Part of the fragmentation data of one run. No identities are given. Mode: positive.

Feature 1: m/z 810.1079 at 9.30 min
115.1103,"15" 116.1160,"5" 117.0904,"10" 121.0734,"5" 173.1531,"25" 189.1222,"4" 231.1958,"6" 233.1753,"5" 280.1304,"5" 283.2602,"56" 284.2672,"10" 289.2377,"7" 337.1052,"7" 369.2620,"5" 372.2460,"4" 401.2206,"4" 482.5431,"4" 499.3374,"12" 529.3345,"5" 601.4433,"4" 645.4546,"5" 801.6012,"6" 807.5394,"5" 807.5902,"9" 808.0751,"5" 808.5438,"5" 808.6060,"7" 810.1157,"100"

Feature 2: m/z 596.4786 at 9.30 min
93.0695,"8" 103.0572,"8" 105.0670,"8" 109.0619,"8" 111.0831,"8" 125.0577,"8" 125.0959,"15" 133.1017,"8" 139.1102,"15" 153.0959,"9" 167.1035,"19" 175.1349,"8" 183.1006,"32" 185.0783,"18" 185.1108,"8" 251.2124,"8" 259.1745,"9" 277.1803,"25" 278.1797,"18" 293.1721,"22" 295.1895,"100" 296.1922,"11" 297.1971,"10" 305.1951,"9" 412.3666,"9" 565.4471,"11" 593.5250,"11" 594.5150,"8"

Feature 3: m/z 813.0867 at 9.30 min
115.1088,"30" 117.0895,"30" 118.0949,"10" 173.1531,"18" 175.1316,"11" 231.1942,"15" 233.1699,"10" 234.1716,"9" 283.2604,"32" 284.2610,"12" 337.1021,"32" 445.2362,"9" 473.8782,"9" 487.3504,"10" 499.3397,"42" 500.3366,"21" 532.3900,"9" 796.6544,"9" 802.0912,"10" 803.6364,"9" 808.6891,"10" 809.5110,"12" 809.6125,"100" 809.6864,"29" 810.1166,"92" 810.6166,"84" 811.1249,"51" 813.0972,"72"

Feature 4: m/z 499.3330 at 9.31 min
95.0489,"5" 113.0615,"4" 117.0923,"5" 125.0553,"5" 126.0657,"5" 141.1087,"4" 143.0330,"4" 143.0701,"10" 154.1008,"5" 155.1268,"4" 165.0851,"4" 187.9836,"4" 195.1365,"4" 201.1124,"4" 201.1575,"5" 235.2458,"5" 244.1659,"5" 296.2278,"4" 323.3323,"9" 324.3344,"4" 335.1953,"4" 367.3749,"5" 370.3380,"4" 465.3894,"8" 466.4044,"7" 483.4067,"13" 484.4030,"6" 499.3373,"100"

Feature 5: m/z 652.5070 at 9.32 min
113.0594,"5" 135.1135,"5" 151.1139,"6" 163.1075,"11" 183.0902,"5" 213.1112,"5" 215.1407,"7" 223.1297,"10" 224.1252,"5" 269.7137,"5" 283.2563,"10" 296.1902,"5" 305.2471,"7" 307.2574,"7" 323.2838,"5" 337.1034,"100" 337.2404,"8" 338.1035,"23" 339.1160,"9" 345.2393,"9" 357.2745,"5" 361.2373,"16" 362.2427,"8" 366.1413,"6" 379.2447,"25" 381.2411,"5" 446.8316,"6" 652.5146,"24"

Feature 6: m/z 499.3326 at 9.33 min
109.1013,"54" 125.0578,"81" 133.0830,"78" 137.0968,"54" 143.0655,"51" 145.1043,"59" 173.1488,"62" 175.0086,"57" 193.1129,"62" 194.1227,"51" 195.1389,"62" 233.1525,"54" 236.2838,"51" 243.1356,"62" 267.2672,"51" 270.8578,"70" 299.2881,"57" 307.1397,"51" 315.0612,"54" 319.8114,"57" 369.7987,"54" 370.9160,"54" 451.3651,"57" 465.3879,"38" 469.2412,"59" 483.4121,"100" 484.4059,"54" 497.1383,"59"

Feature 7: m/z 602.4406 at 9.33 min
109.0245,"18" 109.0641,"21" 125.0565,"17" 127.0767,"21" 129.0815,"19" 153.0906,"17" 159.1166,"18" 179.1809,"23" 189.1522,"23" 195.2017,"21" 207.1404,"20" 209.2225,"17" 279.1761,"19" 309.2059,"25" 309.2742,"27" 317.1739,"100" 319.1812,"28" 321.2458,"18" 331.2177,"22" 337.1027,"19" 365.1368,"24" 395.3560,"19" 411.3604,"96" 412.3635,"54" 471.2330,"19" 481.4212,"23" 592.3502,"20" 599.4225,"25"

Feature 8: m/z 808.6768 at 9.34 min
115.1102,"24" 117.0901,"13" 173.1519,"65" 175.1335,"13" 214.1573,"14" 231.1963,"29" 233.1727,"15" 243.1761,"19" 269.7166,"17" 283.2638,"100" 284.2642,"18" 291.2203,"19" 298.7383,"16" 299.2437,"9" 327.7549,"14" 357.2799,"12" 365.1375,"22" 405.3210,"11" 429.2888,"13" 445.2927,"11" 561.4518,"10" 777.6028,"11" 787.5920,"10" 801.1076,"20" 801.6177,"11" 805.5272,"15" 806.6664,"11" 808.6862,"94"

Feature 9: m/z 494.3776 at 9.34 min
99.0425,"14" 105.0338,"31" 105.0660,"10" 107.0829,"12" 118.0732,"10" 119.0846,"31" 120.0997,"10" 123.0789,"9" 131.0837,"9" 133.1019,"44" 134.1052,"10" 135.1160,"9" 147.1179,"25" 157.1005,"16" 163.0751,"41" 165.0596,"8" 175.1104,"14" 193.1212,"100" 194.1255,"14" 195.1434,"9" 240.1964,"9" 276.1679,"10" 297.2749,"36" 298.2825,"14" 366.1337,"10" 448.7922,"9" 477.3659,"12" 491.4046,"12"

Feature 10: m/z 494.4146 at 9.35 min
91.0526,"3" 93.0706,"4" 99.0421,"16" 101.0618,"5" 103.0370,"3" 105.0324,"10" 105.0694,"12" 115.0519,"4" 117.0681,"4" 119.0490,"3" 119.0850,"7" 131.0873,"6" 133.0990,"18" 134.1023,"6" 147.1157,"13" 148.1200,"4" 153.0914,"5" 157.0985,"10" 163.0747,"19" 175.1121,"20" 193.1224,"100" 194.1261,"12" 195.1302,"3" 239.1469,"4" 297.2785,"17" 298.2802,"7" 311.1669,"4" 477.3860,"3"

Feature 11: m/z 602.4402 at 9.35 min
105.0691,"6" 107.0483,"4" 107.0851,"3" 109.0993,"3" 119.0826,"5" 120.0910,"3" 121.1021,"2" 135.1183,"4" 183.1199,"3" 186.1374,"3" 225.1688,"3" 241.1835,"3" 255.2271,"4" 294.2159,"4" 317.1711,"13" 318.1746,"6" 322.3409,"2" 329.2431,"2" 365.1353,"6" 411.3610,"100" 412.3641,"48" 413.3704,"10" 414.3635,"4" 584.4509,"3" 599.4279,"3" 599.4852,"4" 600.4478,"7" 602.4463,"37"

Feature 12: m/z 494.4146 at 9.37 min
91.0543,"7" 99.0438,"12" 100.0480,"5" 105.0682,"32" 106.0721,"5" 119.0475,"8" 119.0856,"10" 130.1567,"5" 133.1006,"27" 134.1011,"6" 143.0830,"6" 147.1182,"8" 148.1202,"6" 157.0743,"6" 157.0994,"8" 160.0872,"6" 163.0764,"10" 175.1144,"15" 176.1162,"8" 181.0809,"6" 193.0633,"5" 193.1216,"100" 194.1266,"7" 195.1337,"8" 216.1901,"6" 275.1184,"5" 293.2856,"6" 473.3157,"6"

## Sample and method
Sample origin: Homo sapiens
MS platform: maXis
Material: skin swab
Dataset: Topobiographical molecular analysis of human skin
